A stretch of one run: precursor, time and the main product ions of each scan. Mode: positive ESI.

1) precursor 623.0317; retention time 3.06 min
167.9418:2202 186.9650:1786 204.9751:2618 207.9200:3184 209.9385:2322 212.9133:3572 225.9329:2380 227.9307:4167 227.9610:1875 228.9095:3006 229.9219:7260 243.9405:1756 245.9365:3541 246.9289:1875 247.9328:6725 248.9218:2560 254.9284:2322 267.9425:3422 269.9389:2023 283.1299:1786 288.9375:1845 289.9419:2469 290.9323:3124 309.9509:1875 331.9490:2560 333.9527:2202 347.9673:2411 349.9656:4047 373.9618:2767 393.9669:5477 413.9724:3006 456.0068:2023 457.9877:2172 540.0060:6101 558.0190:2886 623.0316:10000

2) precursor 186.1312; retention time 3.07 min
75.0268:1626 77.0041:403 84.9591:1031 85.0716:415 99.0613:628 109.0607:1278 118.9475:538 120.0437:437 126.9708:527 127.0933:2769 139.0365:460 139.1104:471 141.0214:471 143.9943:448 144.9884:437 145.1049:4663 145.9283:1906 146.1055:1144 149.0103:471 155.9803:516 158.9474:426 162.0074:662 162.9982:561 163.1154:10000 163.9406:1670 164.1163:1367 168.1066:493 181.1256:527 182.1281:1031 183.0184:605 186.1274:1559

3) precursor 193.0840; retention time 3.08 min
79.0210:2117 82.9390:3066 83.0841:2993 97.9898:2408 105.0322:2700 107.0892:4307 112.9913:2773 123.0415:2043 123.9620:4160 129.0527:2554 133.9711:3140 135.0431:5107 135.0793:2335 137.0529:2335 147.1140:2554 150.0964:2043 150.8731:2408 152.9382:2117 152.9597:2263 153.0026:2263 153.0917:1825 153.9642:2773 156.0615:2482 157.0134:2408 157.1045:1825 158.0884:2700 160.0555:3503 163.0033:5034 170.0700:2700 172.0443:3577 175.1135:2263 175.9480:1970 177.0861:2554 179.9962:2482 184.9563:2263 193.0835:10000

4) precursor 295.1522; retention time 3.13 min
86.0685:2054 97.0635:2192 107.0481:1826 111.0800:1873 115.0371:1644 117.0685:1553 119.0610:1461 121.0680:1963 123.0446:3152 147.0860:2283 156.9720:2329 158.0621:1553 164.0358:1506 165.0543:1826 165.0835:1461 168.9768:1644 173.0126:1963 175.1111:1553 179.0647:1735 179.0993:1553 187.0707:1598 192.0859:1735 192.1136:1826 202.0994:1598 203.1425:1553 215.0836:1506 223.1096:1918 229.9839:1644 231.0518:1553 240.0157:1598 247.0830:1553 247.1521:1644 250.9416:1644 293.1371:4065 293.1767:2238 295.1508:10000

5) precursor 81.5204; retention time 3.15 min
74.9968:2362 75.0847:934 76.5141:6318 79.0188:10000 79.5159:2856

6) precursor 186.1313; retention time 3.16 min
75.0254:1880 84.9577:910 89.0430:455 93.0368:678 97.0420:498 99.0634:601 109.0643:875 121.0677:549 123.0829:421 127.0927:3047 128.0947:506 142.9942:498 143.9968:927 145.1045:8188 145.9338:850 146.1030:609 146.9599:403 153.0989:472 163.1155:10000 164.1165:1537 167.1442:1056 169.0875:489 181.1251:2429

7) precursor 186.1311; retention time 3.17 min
75.0254:1624 79.0210:429 83.0851:562 99.0647:1389 109.0651:1022 109.0997:437 127.0947:3818 143.0885:453 143.9974:632 145.1045:8027 145.9352:695 146.1089:797 157.0168:421 163.1159:10000 164.1117:554 165.1199:773 169.0837:797 181.1304:1647 186.1290:2084

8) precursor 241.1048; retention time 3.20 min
84.9596:780 95.0455:760 97.9675:677 97.9941:349 99.0456:718 109.1020:862 121.0698:534 123.1257:370 124.0163:534 139.0080:575 143.0701:739 145.0186:431 149.1299:986 164.1261:718 176.0321:390 184.0546:595 184.1319:739 195.1035:431 197.1549:595 202.0428:924 205.0382:801 207.0833:534 220.9466:555 223.2042:472 229.0320:637 238.0051:616 241.1078:10000

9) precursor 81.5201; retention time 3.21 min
74.9775:1277 76.5154:5898 77.1239:425 79.0184:10000 79.5186:1642

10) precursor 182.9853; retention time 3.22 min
81.0702:735 82.9787:1054 84.9595:1150 85.9433:895 87.9471:927 89.0083:1501 95.0812:1565 97.9689:3611 99.9490:1054 102.9493:2365 113.9626:2300 120.1036:703 122.9468:1182 123.0818:2300 124.0384:1214 125.0587:767 130.9653:1310 140.9603:1630 141.9607:10000 142.9444:2141 143.9987:2076 148.9739:1022 151.0712:2651 153.9558:1054 155.9716:958 159.9682:1853 162.0090:1182 165.0900:1118 168.0927:1022 169.0535:1022 173.0788:1373 176.9808:1150 177.0284:1853

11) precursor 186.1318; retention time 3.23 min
75.0258:2012 79.0213:434 83.0857:482 84.9585:626 95.0172:1096 99.0632:1675 109.0664:831 117.9754:687 118.9413:747 121.0676:494 121.1013:1711 125.0979:1169 127.0935:2734 128.0980:916 133.9710:458 141.0889:530 143.9594:759 143.9987:1205 145.1058:5190 146.1062:2494 147.0086:434 157.0715:494 162.0077:482 163.1157:10000 163.9347:458 164.1158:2615 165.0698:518 181.1277:1650

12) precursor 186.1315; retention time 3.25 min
75.0251:650 84.9588:690 89.0411:583 95.0825:530 98.0521:637 99.0622:1141 101.0438:517 101.0685:716 107.0830:464 109.0645:690 109.0777:478 115.0616:438 123.1210:915 124.9572:411 125.0953:438 127.0946:4814 128.9500:1061 143.9965:862 145.1052:5278 145.9300:2295 146.1091:424 146.9666:690 153.0908:464 163.0025:517 163.0268:597 163.0461:597 163.1159:10000 163.9372:769 164.1197:1578 165.1107:729 167.1055:424 181.1236:690 181.9540:424 186.1312:1406

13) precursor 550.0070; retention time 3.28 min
99.9849:1699 115.9596:10000 120.0602:1154 125.0254:1186 133.9712:3718 136.9166:1282 144.0629:1571 150.9710:2147 152.0112:1250 152.9818:1443 154.9542:1346 168.9886:1315 178.0734:1186 179.0421:1603 180.0766:1250 204.8528:1154 221.9910:1475 226.9408:1378 227.0425:1378 229.9217:1603 230.9637:1218 240.9942:1250 248.9180:1410 251.1605:1475 375.0207:1378 442.0199:1346 458.9366:1346 474.2607:1250 496.4494:1250 498.9588:1250 507.5220:1475 519.0106:1956 521.0065:1186 526.9993:1731 527.9869:1956 528.9919:1186

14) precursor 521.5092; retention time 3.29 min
99.0436:1111 113.0584:1882 123.0373:1420 137.0240:1173 138.0983:1204 170.8601:1266 193.1238:1729 221.0850:1111 229.0910:1266 235.1314:1266 253.1139:1173 263.0369:1111 273.0032:1173 279.1187:1357 295.1534:1173 310.0594:1142 316.1484:1266 335.1899:1235 335.2199:1450 337.1037:1327 385.1545:1204 395.4802:4104 396.1222:2098 442.4829:2625 451.4884:10000 452.4980:1235 471.2751:1450 480.4732:2686 483.0056:1142 498.4875:8301 499.0141:2346 499.4972:1142 504.8960:1173 507.4945:9165 508.0042:2469 516.4981:1296

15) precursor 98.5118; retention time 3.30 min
77.9193:987 77.9975:4294 82.9973:1787 83.9967:933 86.0089:1547 87.0032:10000 88.0033:933 91.9494:720 96.0097:1440

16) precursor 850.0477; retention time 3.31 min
162.0906:432 227.9264:882 245.9409:603 246.9252:621 269.0379:405 297.9274:468 299.9270:783 320.9601:495 429.9431:522 543.9635:783 601.1622:405 675.9869:1062 807.8712:621 807.9995:10000 809.0061:2260 810.0035:1170 850.0468:765

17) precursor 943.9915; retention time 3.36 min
111.0722:747 139.1116:726 152.1064:726 181.0858:706 204.1129:726 209.0495:602 211.1646:602 240.1379:685 250.0146:581 266.1158:581 268.9583:685 273.0993:623 279.8845:643 282.1397:643 295.1183:975 336.1441:1141 338.8122:747 338.8975:581 345.1538:768 395.0963:602 422.0124:747 437.2124:623 446.4988:851 448.9279:602 514.9349:913 521.0585:768 558.9184:581 604.4216:830 668.0729:643 741.0858:685 761.9352:789 816.6435:768 818.5780:955 892.7922:581 909.4800:934 943.9874:10000

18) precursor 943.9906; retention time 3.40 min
82.9469:2454 92.0592:1821 127.0766:1227 139.0060:1227 145.0613:1599 147.0069:2566 158.0914:1450 201.0567:1525 203.0842:1412 206.1158:1301 223.9104:1263 249.0352:1152 277.8218:1747 303.0715:1227 305.0128:1041 307.1190:1636 311.1454:1263 328.8937:1152 379.0875:1078 414.0190:1301 418.9024:1227 419.2344:1301 432.4414:1041 451.8311:1115 511.8749:1003 516.7758:1561 550.8330:1115 572.2369:1672 594.7632:1190 639.6731:1227 677.9704:1115 760.1154:1190 820.8195:1561 940.9810:1747 941.5137:1263 943.9869:10000

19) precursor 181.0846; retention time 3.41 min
77.0374:940 96.9729:1053 97.9674:5527 99.9465:1354 111.9453:1278 111.9671:1203 112.9567:677 112.9910:1053 113.9608:827 115.9776:1504 116.9457:827 122.9490:1203 123.0407:5679 123.0818:3796 124.0815:2368 135.1125:1241 137.0411:1504 139.1143:714 139.9615:2030 141.9590:4023 141.9962:1015 143.0374:902 145.0994:1241 157.0168:1390 157.9728:2482 158.9656:1241 159.9714:2330 166.0192:1354 169.0164:1542 170.0777:1354 175.0000:1015 181.0841:10000

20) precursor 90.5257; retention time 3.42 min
78.0001:3362 79.0178:1327 82.9960:2654 86.0185:1210 87.0034:10000 88.0223:2803 89.0005:1239

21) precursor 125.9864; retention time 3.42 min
83.9723:797 84.9596:10000 90.9465:848 97.9459:900 102.9731:925 104.0113:1208 107.0621:874 115.0408:925 115.9393:643

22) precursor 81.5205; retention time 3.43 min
76.9651:743 79.0179:10000 79.9436:792

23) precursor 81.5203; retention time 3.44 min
76.5145:4207 79.0174:10000

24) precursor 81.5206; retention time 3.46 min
76.5147:4160 79.0177:10000

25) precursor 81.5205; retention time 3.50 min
75.0123:2329 79.0166:10000 79.0750:1417

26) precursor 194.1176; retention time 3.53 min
93.0632:1047 107.9607:1163 111.0578:581 117.9983:1008 121.0614:1434 135.0429:3333 135.1149:1550 137.0938:969 139.9998:969 140.0411:1976 146.0575:1899 151.0324:698 152.1183:504 152.9409:969 153.1246:1279 154.0356:1395 162.0637:1318 165.0230:853 165.9020:1589 170.9851:1279 171.0292:1163 171.9836:659 172.9780:1279 174.0105:1395 185.0754:1240 186.9874:1008 189.1287:775 194.1157:10000

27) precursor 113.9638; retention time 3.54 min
80.9992:1179 88.0102:1019 90.9990:1401 99.0062:2389 100.9447:1146 113.9629:10000

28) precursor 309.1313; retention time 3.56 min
84.0794:914 88.9553:968 95.0847:1801 109.0639:1854 123.0103:941 123.0314:968 123.0408:1156 123.0868:1693 136.9644:887 139.0080:1317 147.0405:1237 147.9827:995 162.0025:1505 175.0288:1237 184.1353:941 193.0763:1075 195.9708:914 202.8986:1022 210.9305:1129 218.8639:887 219.1046:968 219.9384:914 221.1077:968 223.1198:1478 240.9027:1102 242.9625:887 243.1507:968 245.9725:941 247.0067:1102 251.0828:1909 252.0373:914 254.0562:941 258.8740:887 259.0598:968 307.1855:1371 309.1322:10000

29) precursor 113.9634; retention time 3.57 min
80.9959:1503 85.9416:492 90.9406:1120 91.0267:2240 94.0006:984 95.0485:710 97.0632:874 100.9478:1394 102.9543:765 103.0068:1311 113.9635:10000

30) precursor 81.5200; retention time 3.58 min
76.5146:10000 79.0178:6152 79.9824:1119

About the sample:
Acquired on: maXis
Method: maXis
Run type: blank
Study: UCSF E lenta cultures of 30 isolates
